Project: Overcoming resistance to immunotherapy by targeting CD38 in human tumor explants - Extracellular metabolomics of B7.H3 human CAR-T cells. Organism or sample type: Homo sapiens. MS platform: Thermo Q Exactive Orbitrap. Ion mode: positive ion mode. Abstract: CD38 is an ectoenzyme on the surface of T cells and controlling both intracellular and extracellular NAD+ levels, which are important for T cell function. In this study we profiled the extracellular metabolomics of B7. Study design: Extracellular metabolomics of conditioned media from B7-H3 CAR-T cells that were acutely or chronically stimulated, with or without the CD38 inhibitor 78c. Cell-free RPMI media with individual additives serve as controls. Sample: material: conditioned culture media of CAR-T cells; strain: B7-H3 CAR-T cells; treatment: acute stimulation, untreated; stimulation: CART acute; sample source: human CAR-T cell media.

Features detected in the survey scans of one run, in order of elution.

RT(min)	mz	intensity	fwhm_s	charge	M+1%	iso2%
11.08	170.093	5.3e5	39	-	-	-
11.08	199.108	5.2e5	32	-	-	-
11.08	158.093	5.1e5	9	-	-	-
11.08	245.124	5.0e5	15	-	-	-
11.08	198.113	4.9e5	39	-	-	-
11.08	170.118	3.8e5	21	-	-	-
11.08	187.119	3.7e5	13	-	-	-
11.09	111.044	7.3e5	20	-	-	-
11.09	184.108	6.9e5	79	-	-	-
11.09	353.167	6.1e5	15	-	-	-
11.09	333.140	4.0e5	17	-	-	-
11.09	216.123	3.5e5	21	-	-	-
11.11	337.341	1.0e6	12	1	22	-
11.11	337.009	9.8e5	13	-	-	-
11.11	337.242	6.3e5	13	-	-	-
11.13	553.180	6.8e5	10	-	-	-
11.13	338.192	3.7e5	16	-	-	-
11.15	104.071	2.2e6	46	-	-	-
11.15	166.098	5.5e5	87	-	-	-
11.15	337.000	3.4e5	9	-	-	-
11.17	114.091	2.3e6	38	-	-	-
11.17	231.061	6.5e5	8	-	-	-
11.17	351.150	4.7e5	18	-	-	-
11.17	70.065	4.5e5	37	-	-	-
11.19	314.108	1.3e6	12	1	11	-
11.19	291.155	6.9e5	14	-	-	-
11.19	331.147	4.7e5	16	-	-	-
11.19	305.146	4.3e5	10	-	-	-
11.19	364.098	3.5e5	35	-	-	-
11.21	274.056	1.5e6	9	1	10	-
11.21	130.086	1.0e6	15	-	-	-
11.21	206.114	4.5e5	15	-	-	-
11.21	260.088	4.1e5	9	-	-	-
11.23	112.087	2.8e6	32	-	-	-
11.23	210.061	2.4e6	9	1	7	-
11.23	323.156	1.5e6	13	1	10	-
11.25	203.140	4.9e5	16	-	-	-
11.25	291.083	4.6e5	12	-	-	-
11.25	278.087	3.6e5	14	-	-	-
11.25	392.969	3.4e5	14	-	-	-
11.27	315.152	2.8e6	15	1	10	-
11.27	181.009	7.0e5	36	-	-	-
11.27	369.101	3.7e5	9	-	-	-
11.29	291.130	3.4e6	10	1	9	-
11.29	130.098	3.3e6	14	-	-	-
11.29	252.993	1.2e6	22	-	-	-
11.29	362.069	8.2e5	14	-	-	-
11.29	419.079	4.7e5	9	-	-	-
11.29	231.011	4.1e5	23	-	-	-
11.29	322.077	3.6e5	12	-	-	-
11.31	138.055	1.1e6	13	-	-	-
11.31	158.129	5.2e5	16	-	-	-
11.31	172.108	5.2e5	16	-	-	-
11.32	204.148	1.0e6	16	-	-	-
11.32	300.108	7.5e5	13	1	17	-
11.32	414.951	3.9e5	21	-	-	-
11.34	365.082	6.4e5	19	-	-	-
11.38	258.061	8.4e5	12	-	-	-
11.38	299.037	7.8e5	12	-	-	-
11.38	417.063	4.7e5	10	-	-	-
11.44	283.019	6.1e5	9	-	-	-
11.44	127.039	4.8e5	12	-	-	-
11.44	225.016	3.6e5	10	-	-	-
11.46	434.106	9.3e5	10	-	-	-
11.46	329.047	7.7e5	10	-	-	-
11.46	452.081	7.0e5	10	1	16	-
11.46	236.124	6.3e5	14	-	-	-
11.46	221.150	5.8e5	12	-	-	-
11.46	474.088	4.8e5	24	-	-	-
11.46	427.096	3.4e5	10	-	-	-
11.48	247.056	1.2e6	9	1	9	-
11.48	234.077	5.5e5	41	-	-	-
11.48	145.097	4.9e5	37	-	-	-
11.48	296.161	3.3e5	15	-	-	-
11.48	467.138	3.2e5	12	-	-	-
11.52	341.047	4.9e5	10	-	-	-
11.54	381.065	6.2e5	12	-	-	-
11.56	145.061	9.5e5	19	-	-	-
11.56	157.080	4.7e5	56	-	-	-
11.58	392.056	4.7e5	12	-	-	-
11.60	295.094	1.8e6	13	-	-	-
11.60	464.129	1.1e6	13	1	22	-
11.60	411.111	3.5e5	15	-	-	-
11.65	276.155	8.6e5	9	1	12	-
11.67	273.119	3.3e5	11	-	-	-
11.67	499.225	3.2e5	15	1	24	-
11.73	192.050	8.3e5	8	1	8	-
11.75	173.104	1.2e6	12	1	6	-
11.75	291.155	6.6e5	27	1	15	-
11.75	293.102	5.6e5	14	-	-	-
11.75	273.145	4.8e5	26	-	-	-
11.79	331.148	6.3e5	25	-	-	-
11.81	386.081	3.2e5	12	1	18	-
11.83	364.099	1.9e6	12	1	14	3
11.87	201.984	1.2e6	13	-	-	-
11.89	319.161	2.0e6	13	1	13	-
11.89	347.072	7.6e5	13	1	16	-
11.89	238.038	5.0e5	11	-	-	-
11.95	147.113	8.3e5	19	1	6	-
11.97	619.167	2.3e6	12	1	20	9
11.97	307.077	1.6e6	12	1	11	2
11.99	123.040	1.7e6	38	1	5	14
11.99	164.067	8.9e5	37	1	10	17
12.01	195.025	7.5e5	10	1	8	13
12.11	142.939	9.5e5	21	-	-	-
12.11	262.888	6.2e5	7	-	-	-
12.11	183.965	3.8e5	20	-	-	-
12.11	249.072	3.4e5	11	-	-	-
12.13	292.103	6.2e5	33	-	-	-
12.13	657.236	6.1e5	43	1	29	8
12.21	201.040	6.9e5	14	-	-	-
12.21	133.028	5.9e5	8	-	-	-
12.21	248.022	4.1e5	8	-	-	-
12.23	137.983	5.1e5	14	-	-	-
12.25	210.061	4.2e5	8	-	-	-
12.25	353.998	3.4e5	11	-	-	-
12.27	274.092	1.6e6	21	1	11	-
12.29	297.057	7.0e5	13	1	20	14
12.29	256.030	5.8e5	13	1	15	14
12.33	215.016	1.1e6	9	1	6	-
12.44	191.139	1.1e6	12	1	10	-
12.44	163.108	5.7e5	20	-	-	-
12.44	135.102	3.9e5	20	-	-	-
12.46	315.152	1.5e6	15	1	13	-
12.46	155.079	9.6e5	16	1	6	-
12.46	116.066	4.3e5	12	-	-	-
12.46	133.092	4.1e5	9	-	-	-
12.46	116.066	4.0e5	9	-	-	-
12.46	133.092	3.8e5	9	-	-	-
12.48	265.187	3.8e5	11	-	-	-
12.50	70.065	2.9e6	16	1	5	-
12.50	177.087	4.8e5	16	-	-	-
12.50	344.185	3.5e5	13	1	17	-
12.52	177.061	1.1e6	14	1	8	-
12.54	133.093	4.7e5	8	-	-	-
12.56	133.092	5.4e5	13	-	-	-
12.58	189.135	2.0e6	19	-	-	-
12.58	116.067	5.8e5	13	-	-	-
12.58	319.077	4.2e5	12	-	-	-
12.60	83.060	1.8e6	45	-	-	-
12.68	142.948	3.6e5	50	-	-	-
12.70	313.016	3.4e5	11	-	-	-
12.76	289.151	5.1e5	31	1	13	-
12.78	144.102	6.3e5	17	-	-	-
12.80	101.071	3.2e6	32	1	5	-
12.80	130.086	2.6e6	17	1	7	-
12.87	128.954	5.6e5	46	-	-	-
12.87	251.124	4.2e5	20	1	11	-
12.91	203.150	7.5e5	17	1	11	-
12.93	309.079	5.4e5	13	-	-	-
13.03	319.161	1.5e6	27	-	-	-
13.09	133.105	3.7e5	74	-	-	-
13.13	229.130	7.4e5	30	1	11	-
13.13	165.088	4.0e5	79	-	-	-
13.15	166.071	9.0e5	39	1	6	-
13.27	118.086	3.1e6	39	-	-	-
13.27	145.061	1.9e6	19	-	-	-
13.27	104.071	1.6e6	90	-	-	-
13.27	131.090	1.2e6	5	-	-	-
13.27	290.123	5.8e5	61	-	-	-
13.29	84.081	1.4e6	5	-	-	-
13.29	487.214	7.2e5	15	1	20	-
13.33	337.172	2.4e6	83	1	13	-
13.33	325.160	1.0e6	15	1	14	-
13.35	262.140	7.4e5	26	-	-	-
13.37	128.071	2.5e6	52	-	-	-
13.37	189.135	9.8e5	14	1	7	-
13.37	234.077	6.8e5	82	-	-	-
13.39	246.181	2.7e6	18	1	13	-
13.39	110.071	5.1e5	73	-	-	-
13.43	131.083	3.8e5	6	-	-	-
13.45	147.121	9.0e5	21	-	-	-
13.45	147.160	7.6e5	15	-	-	-
13.45	130.093	5.0e5	20	-	-	-
13.46	147.103	5.8e5	14	-	-	-
13.46	194.085	5.3e5	42	-	-	-
13.46	845.499	4.8e5	10	-	-	-
13.46	912.800	3.5e5	10	-	-	-
13.46	147.124	3.2e5	17	-	-	-
13.46	130.078	3.1e5	13	-	-	-
13.48	118.086	3.3e6	9	-	-	-
13.48	169.095	3.2e6	19	-	-	-
13.48	191.103	1.3e6	16	-	-	-
13.48	293.218	1.1e6	15	1	18	-
13.48	131.084	6.2e5	13	-	-	-
13.48	714.644	4.3e5	10	-	-	-
13.50	83.060	2.0e6	20	-	-	-
13.50	133.097	9.3e5	19	-	-	-
13.50	315.200	3.8e5	14	-	-	-
13.50	315.188	3.6e5	20	-	-	-
13.52	191.077	3.4e6	23	-	-	-
13.52	112.076	1.0e6	17	-	-	-
13.52	136.100	4.1e5	15	-	-	-
13.52	102.091	3.3e5	19	-	-	-
13.54	99.092	5.0e5	19	-	-	-
13.54	185.069	3.6e5	15	-	-	-
13.54	147.126	3.5e5	10	-	-	-
13.56	147.119	2.4e6	16	-	-	-
13.56	213.099	1.4e6	26	1	12	-
13.56	130.091	1.2e6	16	-	-	-
13.56	214.091	8.6e5	24	-	-	-
13.56	714.727	4.2e5	20	-	-	-
13.56	90.095	4.1e5	14	-	-	-
13.56	912.732	3.4e5	14	-	-	-
13.58	147.108	2.1e6	7	-	-	-
13.58	130.082	1.0e6	20	-	-	-
13.58	130.050	7.8e5	22	-	-	-
13.58	101.107	6.1e5	15	-	-	-
13.58	207.051	4.6e5	20	-	-	-
13.58	152.047	4.4e5	76	-	-	-
13.58	845.435	4.3e5	14	-	-	-
13.58	130.126	4.2e5	15	-	-	-
13.60	359.164	1.0e6	20	1	17	-
13.60	154.124	7.8e5	16	-	-	-
13.60	912.597	3.9e5	13	-	-	-
13.68	83.060	1.9e6	22	-	-	-
13.70	118.086	3.1e6	14	-	-	-
13.70	168.139	3.3e5	88	-	-	-
13.70	233.124	3.2e5	12	-	-	-
13.72	158.154	4.3e5	88	-	-	-
13.72	128.954	4.0e5	11	-	-	-
13.80	253.096	4.5e5	10	-	-	-
13.81	235.057	4.1e5	9	-	-	-
13.81	175.100	3.6e5	9	-	-	-
13.83	219.083	1.5e6	10	-	-	-
13.85	393.194	9.7e5	9	-	-	-
13.85	567.306	7.4e5	8	-	-	-
13.85	178.086	3.2e5	39	-	-	-
13.89	175.092	1.3e6	7	-	-	-
13.91	175.136	1.2e6	23	-	-	-
13.93	175.182	3.0e6	9	-	-	-
13.93	175.146	1.6e6	13	-	-	-
13.93	212.151	5.2e5	42	-	-	-
13.95	175.101	1.3e6	20	-	-	-
13.95	175.097	9.3e5	5	-	-	-
13.97	545.326	1.9e6	27	1	28	-
13.97	179.091	8.6e5	20	-	-	-
13.97	893.545	6.9e5	21	1	70	-
13.99	131.129	9.9e5	25	-	-	-
13.99	72.081	3.5e5	22	-	-	-
14.01	157.109	3.1e6	24	-	-	-
14.01	114.103	1.9e6	22	-	-	-
14.01	129.114	1.3e6	8	-	-	-
14.01	88.076	9.7e5	22	-	-	-
14.01	73.063	8.2e5	16	-	-	-
14.01	81.045	8.0e5	9	-	-	-
14.01	87.079	6.7e5	18	-	-	-
14.01	292.198	6.6e5	24	-	-	-
14.01	187.225	6.4e5	15	-	-	-
14.01	84.044	6.1e5	6	-	-	-
14.01	882.554	4.4e5	14	-	-	-
14.01	180.075	4.2e5	29	-	-	-
14.01	371.201	3.9e5	14	-	-	-
14.01	95.060	3.7e5	12	-	-	-
14.01	235.098	3.6e5	10	-	-	-
14.03	719.436	1.8e6	22	1	44	-
14.03	871.565	1.6e6	11	1	46	-
14.03	238.115	6.0e5	27	-	-	-
14.03	113.071	4.9e5	38	-	-	-
14.03	175.372	4.2e5	21	-	-	-
14.04	175.094	2.0e6	16	-	-	-
14.04	175.102	1.6e6	11	-	-	-
14.04	387.210	9.5e5	20	-	-	-
14.06	175.180	3.4e6	10	-	-	-
14.06	177.119	1.4e6	25	-	-	-
14.06	175.062	8.2e5	9	-	-	-
14.06	74.024	5.8e5	7	-	-	-
14.06	173.104	4.5e5	24	-	-	-
14.06	561.298	4.4e5	25	-	-	-
14.06	70.064	3.5e5	23	-	-	-
14.08	524.346	1.4e6	15	-	-	-
14.08	131.101	9.2e5	20	-	-	-
14.08	213.075	8.0e5	33	-	-	-
14.08	184.124	7.2e5	25	-	-	-
14.08	175.077	5.8e5	17	-	-	-
14.08	174.867	4.2e5	24	-	-	-
14.08	184.130	3.9e5	10	-	-	-
14.10	175.133	2.0e6	24	-	-	-
14.10	175.143	1.7e6	9	-	-	-
14.10	144.066	8.9e5	226	-	-	-
14.10	359.239	7.4e5	18	-	-	-
14.10	735.409	3.6e5	18	-	-	-
14.12	145.108	2.2e6	24	-	-	-
14.12	146.093	8.3e5	27	-	-	-
14.12	74.024	4.2e5	8	-	-	-
14.14	175.095	1.3e6	13	-	-	-
14.14	114.055	5.7e5	88	-	-	-
14.18	387.187	6.2e5	12	-	-	-
14.18	180.087	3.2e5	193	-	-	-
14.20	175.131	3.0e6	27	-	-	-
14.20	175.058	2.6e6	12	-	-	-
14.20	741.417	3.8e5	28	-	-	-
14.20	235.098	3.3e5	8	-	-	-
14.22	175.182	2.1e6	7	-	-	-
14.22	174.088	3.6e5	15	-	-	-
14.22	368.196	3.5e5	30	-	-	-
14.22	388.202	3.2e5	8	-	-	-
14.24	166.086	3.2e5	112	-	-	-
14.28	393.194	1.1e6	15	-	-	-
14.29	219.083	2.0e6	15	-	-	-
14.29	235.057	3.6e5	13	-	-	-
14.31	415.177	3.2e5	10	-	-	-
14.33	119.090	3.3e5	194	-	-	-
14.35	130.086	2.0e6	41	-	-	-
14.35	130.050	6.3e5	35	-	-	-
14.35	253.096	4.8e5	30	-	-	-
14.41	175.059	8.2e5	5	-	-	-
14.47	144.113	5.4e5	16	-	-	-
14.51	190.132	4.0e5	19	-	-	-
14.55	89.071	7.7e5	35	-	-	-
14.55	158.154	4.9e5	215	-	-	-
14.55	149.071	3.3e5	190	-	-	-
14.57	144.982	6.4e5	189	-	-	-
14.61	130.159	1.5e6	81	-	-	-
14.63	83.060	1.6e6	14	-	-	-
14.65	156.077	3.1e6	18	-	-	-
14.65	175.112	1.1e6	26	-	-	-
14.65	129.066	6.4e5	76	-	-	-
14.67	235.093	9.8e5	25	-	-	-
14.70	250.140	3.3e5	25	-	-	-
14.76	247.140	6.8e5	5	-	-	-
14.76	241.031	5.3e5	7	-	-	-
14.84	194.118	5.4e5	178	-	-	-
14.86	128.071	3.2e6	191	-	-	-
14.86	83.060	1.7e6	167	-	-	-
14.86	124.087	7.9e5	207	-	-	-
14.86	109.101	4.3e5	191	-	-	-
14.86	185.092	3.8e5	195	-	-	-
14.88	164.067	4.7e5	192	-	-	-
14.90	202.180	5.3e5	216	-	-	-
15.00	130.159	1.7e6	171	-	-	-
15.00	110.071	4.5e5	176	-	-	-
15.20	114.091	2.0e6	82	1	8	-
15.20	152.047	6.9e5	189	-	-	-
15.24	175.127	4.2e5	41	-	-	-
15.26	155.107	3.5e5	188	-	-	-
15.33	119.082	9.9e5	38	-	-	-
15.35	228.196	8.3e5	189	-	-	-
15.37	171.113	3.1e6	189	-	-	-
15.37	190.108	8.6e5	167	-	-	-
15.45	156.077	3.3e6	8	-	-	-
15.45	257.933	1.0e6	19	-	-	-
15.45	262.888	4.7e5	19	-	-	-
15.63	104.071	2.3e6	161	1	5	-
15.63	284.197	4.1e5	158	-	-	-
15.65	147.077	2.7e6	74	1	5	-
15.65	337.172	2.6e6	8	1	14	-
15.65	130.050	1.7e6	110	-	-	-
15.65	247.140	7.3e5	5	-	-	-
15.65	241.031	6.5e5	8	-	-	-
15.65	166.071	5.5e5	85	-	-	-
15.65	168.139	5.1e5	188	-	-	-
15.65	142.948	4.7e5	12	-	-	-
15.75	114.091	1.9e6	106	-	-	-
15.75	239.139	1.5e6	189	-	-	-
15.89	367.182	1.6e6	62	-	-	-
16.20	172.133	2.5e6	188	-	-	-
16.26	151.601	1.7e6	14	2	15	-
16.30	176.103	4.4e5	27	-	-	-
16.44	156.077	3.1e6	13	-	-	-
16.68	88.076	1.2e6	188	-	-	-
16.70	156.077	3.1e6	12	-	-	-
16.70	214.091	5.5e5	193	-	-	-
16.72	128.107	3.8e5	189	-	-	-
16.80	156.077	3.1e6	6	-	-	-
16.84	194.085	4.2e5	191	-	-	-
16.86	291.640	1.1e6	196	-	-	-
16.88	156.077	3.0e6	25	-	-	-
16.88	163.071	1.8e6	25	-	-	-
16.90	290.123	1.4e6	138	-	-	-
17.02	164.930	3.2e5	32	-	-	-
17.14	374.904	3.8e5	87	-	-	-
17.22	143.040	8.6e5	193	-	-	-
17.26	300.645	4.6e5	177	-	-	-
17.26	105.066	4.0e5	21	-	-	-
17.31	544.247	7.5e5	18	-	-	-
17.31	135.077	7.1e5	20	-	-	-
17.31	74.097	6.1e5	199	-	-	-
17.33	263.146	3.6e5	20	-	-	-
17.35	526.236	1.1e6	26	-	-	-
17.35	148.061	3.9e5	147	-	-	-
17.39	194.115	1.1e6	15	-	-	-
17.41	582.273	9.5e5	21	-	-	-
17.41	140.972	4.6e5	20	-	-	-
17.43	130.958	1.9e6	5	-	-	-
17.45	180.964	6.3e5	15	-	-	-
17.53	128.961	2.2e6	15	-	-	-
17.55	234.077	1.5e6	23	-	-	-
17.55	128.970	1.3e6	5	-	-	-
17.57	212.033	9.2e5	10	-	-	-
17.57	827.742	4.3e5	17	-	-	-
17.58	583.811	7.6e5	8	-	-	-
17.58	128.942	7.0e5	13	-	-	-
17.58	700.797	6.0e5	27	-	-	-
17.58	235.011	3.4e5	7	-	-	-
17.60	234.908	1.5e6	31	-	-	-
17.60	990.759	1.1e6	26	-	-	-
17.60	169.950	1.0e6	34	-	-	-
17.60	359.896	7.4e5	23	-	-	-
17.60	721.778	7.2e5	26	-	-	-
